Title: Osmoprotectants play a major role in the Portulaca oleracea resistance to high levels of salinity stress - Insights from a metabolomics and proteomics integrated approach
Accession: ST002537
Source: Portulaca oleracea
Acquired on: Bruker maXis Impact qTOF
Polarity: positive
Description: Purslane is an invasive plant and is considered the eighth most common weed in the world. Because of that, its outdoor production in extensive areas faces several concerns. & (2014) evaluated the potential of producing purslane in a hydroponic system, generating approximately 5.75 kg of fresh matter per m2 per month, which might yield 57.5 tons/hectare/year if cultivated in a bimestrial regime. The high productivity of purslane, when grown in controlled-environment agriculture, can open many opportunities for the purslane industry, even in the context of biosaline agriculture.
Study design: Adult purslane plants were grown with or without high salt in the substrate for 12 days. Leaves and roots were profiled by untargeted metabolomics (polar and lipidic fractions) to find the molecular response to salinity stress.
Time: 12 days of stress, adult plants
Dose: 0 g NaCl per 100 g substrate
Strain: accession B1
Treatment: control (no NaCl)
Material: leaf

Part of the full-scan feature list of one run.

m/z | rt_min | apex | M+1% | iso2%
170.1 | 0.77 | 3.9e4 | 20 | 16
219.0 | 0.77 | 3.7e4 | 27 | -
242.0 | 0.77 | 2.2e4 | - | -
117.0 | 0.77 | 2.0e4 | - | -
639.9 | 0.77 | 1.8e4 | - | -
99.0 | 0.77 | 1.8e4 | - | -
183.0 | 0.77 | 1.8e4 | - | -
168.1 | 0.77 | 1.6e4 | - | -
100.1 | 0.77 | 1.5e4 | - | -
91.5 | 0.77 | 1.4e4 | 9 | -
402.9 | 0.77 | 1.3e4 | - | -
131.0 | 0.77 | 1.3e4 | - | -
401.9 | 0.77 | 1.2e4 | - | -
301.1 | 0.77 | 1.1e4 | - | -
79.0 | 0.77 | 1.1e4 | - | -
244.0 | 0.77 | 1.0e4 | - | -
108.6 | 0.77 | 9.5e3 | - | -
206.1 | 0.77 | 8.9e3 | - | -
428.9 | 0.77 | 8.9e3 | - | -
442.0 | 0.77 | 8.1e3 | - | -
410.9 | 0.77 | 8.0e3 | - | -
305.0 | 0.77 | 7.9e3 | - | -
333.0 | 0.77 | 7.7e3 | - | -
526.9 | 0.77 | 7.7e3 | 55 | -
303.1 | 0.77 | 7.6e3 | - | -
403.9 | 0.77 | 7.1e3 | - | -
208.1 | 0.77 | 7.0e3 | - | -
446.9 | 0.77 | 6.9e3 | - | -
289.0 | 0.77 | 6.8e3 | - | -
583.9 | 0.77 | 6.2e3 | 55 | -
412.9 | 0.77 | 6.0e3 | - | -
209.1 | 0.77 | 5.6e3 | - | -
107.0 | 0.77 | 5.1e3 | - | -
516.9 | 0.77 | 5.0e3 | - | -
302.1 | 0.77 | 4.9e3 | - | -
159.0 | 0.77 | 4.8e3 | - | -
404.9 | 0.77 | 4.5e3 | - | -
448.9 | 0.77 | 4.4e3 | - | -
447.9 | 0.77 | 4.2e3 | - | -
584.4 | 0.77 | 4.1e3 | 57 | -
468.9 | 0.77 | 3.8e3 | 45 | -
307.0 | 0.77 | 3.7e3 | - | -
247.0 | 0.77 | 3.7e3 | - | -
102.6 | 0.77 | 3.6e3 | - | -
334.0 | 0.77 | 3.6e3 | - | -
555.4 | 0.77 | 3.4e3 | - | -
306.0 | 0.77 | 3.4e3 | - | -
83.5 | 0.77 | 3.3e3 | - | -
542.9 | 0.77 | 3.3e3 | - | -
528.9 | 0.77 | 3.1e3 | - | -
193.1 | 0.77 | 3.0e3 | - | -
755.9 | 0.77 | 3.0e3 | 63 | -
517.9 | 0.77 | 3.0e3 | - | -
290.0 | 0.77 | 3.0e3 | - | -
265.0 | 0.77 | 3.0e3 | - | -
185.1 | 0.77 | 9.7e4 | 21 | -
79.5 | 0.77 | 9.2e4 | - | -
163.0 | 0.77 | 7.1e4 | 16 | 14
400.9 | 0.77 | 2.1e4 | - | -
203.1 | 0.77 | 2.0e4 | 23 | -
638.9 | 0.77 | 1.9e4 | - | -
287.0 | 0.77 | 1.4e4 | - | -
100.6 | 0.77 | 1.1e4 | - | -
299.0 | 0.77 | 1.1e4 | - | -
203.0 | 0.77 | 9.5e3 | - | -
97.5 | 0.77 | 9.1e3 | - | -
202.0 | 0.77 | 9.1e3 | - | -
268.9 | 0.77 | 8.7e3 | - | -
92.0 | 0.77 | 8.4e3 | - | -
524.9 | 0.77 | 7.9e3 | - | -
430.9 | 0.77 | 6.7e3 | 43 | -
109.1 | 0.77 | 6.2e3 | - | -
175.1 | 0.77 | 5.0e3 | - | -
300.0 | 0.77 | 5.0e3 | - | -
429.9 | 0.77 | 4.7e3 | - | -
582.9 | 0.77 | 4.3e3 | - | -
84.0 | 0.77 | 3.8e3 | - | -
119.0 | 0.77 | 3.7e3 | - | -
269.9 | 0.77 | 3.6e3 | - | -
555.9 | 0.77 | 3.1e3 | - | -
470.9 | 0.77 | 3.1e3 | - | -
487.0 | 0.77 | 3.0e3 | - | -
89.0 | 0.78 | 2.2e4 | - | -
82.0 | 0.78 | 1.0e4 | - | -
89.5 | 0.78 | 8.1e3 | - | -
111.0 | 0.78 | 5.4e3 | - | -
112.0 | 0.78 | 4.8e3 | - | -
270.9 | 0.78 | 3.7e3 | - | -
141.0 | 0.78 | 3.2e3 | - | -
82.0 | 0.78 | 3.2e3 | - | -
151.0 | 0.78 | 3.0e3 | - | -
207.1 | 0.79 | 3.4e4 | - | -
89.0 | 0.79 | 6.6e3 | - | -
133.0 | 0.79 | 3.4e3 | - | -
81.0 | 0.80 | 5.1e3 | - | -
142.0 | 0.80 | 3.1e3 | - | -
236.9 | 0.82 | 4.6e3 | - | -
320.9 | 0.83 | 1.6e4 | 16 | -
274.9 | 0.84 | 8.7e3 | - | -
322.9 | 0.84 | 5.7e3 | - | -
156.0 | 0.84 | 3.5e3 | - | -
472.8 | 0.84 | 3.0e3 | - | -
290.8 | 0.84 | 1.4e4 | - | -
122.9 | 0.84 | 1.0e4 | - | -
292.8 | 0.84 | 5.1e3 | - | -
97.0 | 0.86 | 5.2e3 | - | -
219.0 | 0.90 | 6.8e3 | - | -
203.1 | 0.91 | 5.3e3 | - | -
181.1 | 0.91 | 7.4e3 | - | -
314.1 | 0.92 | 3.4e3 | - | -
134.0 | 0.92 | 1.6e4 | - | -
335.1 | 0.92 | 1.4e4 | - | -
279.0 | 0.92 | 4.0e3 | - | -
184.1 | 0.93 | 5.4e3 | - | -
104.1 | 0.93 | 2.5e4 | 8 | -
335.1 | 0.93 | 1.5e4 | 12 | -
197.0 | 0.94 | 3.4e3 | - | -
99.0 | 0.95 | 5.8e4 | - | -
261.0 | 0.95 | 5.3e3 | - | -
141.1 | 0.96 | 4.0e3 | - | -
193.1 | 0.97 | 7.7e3 | - | -
148.1 | 0.98 | 1.9e4 | - | -
130.0 | 0.98 | 8.4e3 | - | -
84.0 | 0.98 | 4.6e3 | - | -
102.1 | 0.98 | 4.1e3 | - | -
228.1 | 0.98 | 4.1e3 | - | -
157.0 | 0.98 | 4.0e3 | - | -
338.0 | 1.00 | 4.9e3 | - | -
293.1 | 1.00 | 4.1e3 | 33 | -
113.0 | 1.00 | 3.4e3 | - | -
195.1 | 1.00 | 2.9e4 | 12 | -
187.0 | 1.00 | 3.2e3 | - | -
85.0 | 1.01 | 8.0e3 | - | -
198.1 | 1.01 | 7.0e3 | - | -
177.1 | 1.01 | 4.0e3 | - | -
228.1 | 1.01 | 3.4e3 | - | -
428.1 | 1.01 | 3.3e3 | - | -
97.0 | 1.01 | 3.0e3 | - | -
127.0 | 1.01 | 1.4e4 | - | -
109.0 | 1.01 | 1.2e4 | - | -
81.0 | 1.01 | 4.3e3 | - | -
163.1 | 1.02 | 2.4e4 | 12 | -
247.1 | 1.02 | 5.3e3 | - | -
145.0 | 1.02 | 2.4e4 | - | -
324.0 | 1.02 | 3.5e3 | - | -
173.0 | 1.02 | 3.4e3 | - | -
325.1 | 1.02 | 3.4e3 | - | -
180.1 | 1.03 | 8.9e3 | - | -
203.0 | 1.03 | 6.1e3 | - | -
203.1 | 1.05 | 5.2e3 | - | -
224.1 | 1.06 | 6.0e3 | - | -
116.1 | 1.13 | 9.1e3 | - | -
247.0 | 1.13 | 8.8e3 | - | -
138.1 | 1.13 | 8.7e3 | - | -
242.1 | 1.16 | 6.5e3 | - | -
207.0 | 1.16 | 4.8e3 | - | -
189.0 | 1.17 | 2.3e4 | - | -
161.0 | 1.17 | 3.5e3 | - | -
123.1 | 1.19 | 3.5e3 | - | -
163.1 | 1.20 | 1.1e4 | - | -
153.1 | 1.20 | 5.6e3 | - | -
127.0 | 1.20 | 3.7e3 | - | -
360.1 | 1.20 | 1.4e4 | 14 | -
325.1 | 1.20 | 7.5e3 | - | -
145.0 | 1.20 | 6.4e3 | - | -
224.1 | 1.22 | 1.4e4 | 18 | -
365.1 | 1.36 | 3.6e3 | - | -
278.0 | 1.42 | 6.1e3 | - | -
157.0 | 1.44 | 4.1e3 | - | -
322.0 | 1.45 | 4.1e3 | - | -
89.0 | 1.45 | 6.6e3 | - | -
323.0 | 1.46 | 4.0e3 | - | -
522.2 | 1.68 | 3.1e3 | - | -
343.1 | 1.71 | 4.1e3 | - | -
121.1 | 2.29 | 5.5e3 | - | -
407.0 | 2.49 | 3.5e3 | - | -
438.0 | 2.55 | 9.3e3 | - | -
439.0 | 2.55 | 5.0e3 | - | -
175.0 | 2.56 | 6.1e4 | 8 | 2
129.0 | 2.56 | 3.3e4 | 7 | -
193.0 | 2.56 | 3.2e4 | 9 | -
210.1 | 2.56 | 2.6e4 | 8 | -
157.0 | 2.56 | 1.6e4 | 11 | -
308.0 | 2.56 | 3.0e3 | - | -
139.0 | 2.57 | 2.3e4 | - | -
215.0 | 2.57 | 1.6e4 | - | -
394.0 | 2.57 | 9.5e3 | - | -
147.0 | 2.57 | 2.6e4 | - | -
111.0 | 2.57 | 8.3e3 | - | -
402.1 | 2.57 | 6.8e3 | - | -
409.0 | 2.58 | 3.2e3 | - | -
227.0 | 2.73 | 3.3e3 | - | -
222.1 | 2.76 | 4.7e3 | - | -
137.1 | 3.64 | 1.1e4 | - | -
168.1 | 3.64 | 7.0e3 | - | -
121.1 | 3.88 | 5.4e3 | - | -
224.1 | 4.77 | 3.0e4 | 16 | -
664.1 | 4.86 | 5.2e3 | 31 | -
194.1 | 5.34 | 9.0e3 | 18 | -
664.2 | 5.34 | 3.9e3 | - | -
